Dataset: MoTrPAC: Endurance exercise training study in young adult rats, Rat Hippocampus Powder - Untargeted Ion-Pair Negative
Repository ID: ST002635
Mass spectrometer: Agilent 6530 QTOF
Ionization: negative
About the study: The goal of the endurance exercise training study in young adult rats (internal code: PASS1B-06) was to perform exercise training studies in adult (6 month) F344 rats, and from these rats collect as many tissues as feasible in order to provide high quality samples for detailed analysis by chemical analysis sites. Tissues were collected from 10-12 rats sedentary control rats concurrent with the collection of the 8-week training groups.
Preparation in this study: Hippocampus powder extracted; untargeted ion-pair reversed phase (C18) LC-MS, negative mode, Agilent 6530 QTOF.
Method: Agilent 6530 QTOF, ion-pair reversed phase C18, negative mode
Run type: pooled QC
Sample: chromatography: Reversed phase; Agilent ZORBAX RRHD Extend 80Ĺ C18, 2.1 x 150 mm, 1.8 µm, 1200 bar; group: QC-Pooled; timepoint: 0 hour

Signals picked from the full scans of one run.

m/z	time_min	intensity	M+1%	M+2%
778.596	16.05	2.6e4	53	14
337.236	16.05	1.9e4	22	4
255.233	16.07	2.6e5	16	2
511.473	16.07	5.1e4	34	7
533.455	16.07	2.4e4	34	8
340.211	16.07	2.2e4	19	-
596.439	16.07	6.9e3	56	35
400.219	16.08	7.4e3	-	-
593.464	16.08	5.4e3	-	-
403.194	16.10	8.7e3	38	20
611.368	16.12	7.4e3	38	-
559.470	16.15	5.9e3	46	-
537.488	16.17	8.8e3	35	8
804.612	16.17	5.6e3	55	-
331.264	16.18	1.9e4	26	4
281.249	16.20	3.1e5	20	3
563.504	16.20	5.7e4	37	9
366.226	16.20	2.8e4	22	3
585.486	16.20	2.7e4	40	11
363.252	16.20	2.2e4	20	3
429.209	16.20	1.3e4	30	21
648.470	16.20	9.7e3	48	27
448.229	16.20	5.9e3	30	-
996.742	16.20	5.6e3	-	-
426.235	16.22	9.5e3	37	22
423.260	16.22	7.1e3	40	22
645.495	16.22	7.0e3	54	34
464.314	16.30	1.6e4	37	-
911.764	16.30	5.8e3	-	-
982.991	16.32	2.2e5	20	4
980.016	16.32	1.1e5	24	3
470.262	16.47	5.7e3	42	17
915.598	16.55	1.1e4	65	21
978.594	16.57	1.9e4	68	27
1062.019	16.58	1.0e4	103	-
849.533	16.85	9.4e3	50	-
761.581	16.90	1.8e4	69	-
764.556	16.92	3.6e4	46	14
847.524	16.92	6.0e3	53	-
762.542	16.93	1.8e4	51	-
809.601	16.93	1.8e4	52	-
667.625	16.93	1.6e4	60	22
759.566	16.93	9.1e3	50	-
727.592	16.93	6.3e3	57	38
730.621	16.96	3.1e4	60	27
727.645	16.96	1.1e4	62	-
983.090	17.01	2.1e4	-	-
431.269	17.01	1.7e4	31	25
326.226	17.01	1.5e4	15	-
980.115	17.01	1.1e4	-	-
510.305	17.01	9.8e3	43	23
146.981	17.01	7.2e3	-	-
283.293	17.03	3.2e5	20	2
368.279	17.03	3.7e4	-	-
589.577	17.03	3.3e4	40	9
428.294	17.03	1.5e4	-	-
450.290	17.03	8.8e3	34	-
447.316	17.03	6.9e3	34	-
507.330	17.03	6.7e3	38	17
774.663	17.03	5.9e3	61	34
567.593	17.05	5.0e4	40	11
365.304	17.05	3.5e4	25	-
649.592	17.05	1.7e4	55	-
425.319	17.05	1.5e4	-	-
652.568	17.05	1.3e4	59	32
952.995	17.05	1.1e4	50	22
873.864	17.05	7.3e3	71	34
671.588	17.05	6.1e3	42	-
513.281	17.05	5.4e3	-	-
61.995	17.06	5.6e4	-	-
734.580	17.06	5.6e3	68	-
916.974	17.11	1.7e4	58	-
952.900	17.11	9.0e3	-	-
309.280	17.15	1.9e4	26	-
1095.022	17.26	6.3e3	102	-
1063.027	17.28	4.5e4	99	-
982.991	17.28	2.0e4	-	-
1084.032	17.28	1.4e4	116	-
1074.018	17.30	1.7e4	113	-
1116.509	17.30	8.2e3	103	-
